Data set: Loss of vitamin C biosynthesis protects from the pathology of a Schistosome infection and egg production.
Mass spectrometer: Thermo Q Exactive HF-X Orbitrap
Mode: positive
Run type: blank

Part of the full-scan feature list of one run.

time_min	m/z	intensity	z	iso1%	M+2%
1.14	374.216	7.6e6	-	-	-
1.14	376.305	7.6e6	1	20	-
1.14	403.174	5.9e6	1	26	-
1.14	316.200	5.7e6	-	-	-
1.14	191.179	5.6e6	-	-	-
1.14	135.116	4.9e6	-	-	-
1.14	268.263	4.5e6	1	24	-
1.14	488.248	4.5e6	-	-	-
1.14	468.440	4.0e6	1	39	-
1.14	135.080	3.6e6	-	-	-
1.14	288.179	3.6e6	-	-	-
1.14	226.216	3.5e6	-	-	-
1.14	357.260	3.5e6	-	-	-
1.14	357.213	2.8e6	2	39	-
1.14	390.247	2.8e6	-	-	-
1.14	313.235	2.5e6	-	-	-
1.14	590.425	2.1e6	1	49	-
1.14	296.294	2.1e6	-	-	-
1.14	381.260	2.1e6	-	-	-
1.14	106.065	1.9e6	-	-	-
1.14	532.382	1.8e6	-	-	-
1.14	237.184	1.8e6	-	-	-
1.14	722.504	1.7e6	-	-	-
1.14	328.211	1.7e6	-	-	-
1.14	377.191	1.6e6	-	-	-
1.14	82.065	1.6e6	-	-	-
1.14	620.435	1.6e6	-	-	-
1.14	249.112	1.6e6	-	-	-
1.14	357.237	1.5e6	-	-	-
1.16	416.226	3.0e7	1	21	-
1.16	300.180	2.7e7	1	14	-
1.16	102.091	2.0e7	-	-	-
1.16	97.065	1.2e7	-	-	-
1.16	420.200	5.5e6	1	34	-
1.16	84.081	5.5e6	-	-	-
1.16	425.156	4.3e6	-	-	-
1.16	385.163	4.2e6	-	-	-
1.16	308.278	4.1e6	-	-	-
1.16	83.049	3.8e6	-	-	-
1.16	139.111	3.7e6	-	-	-
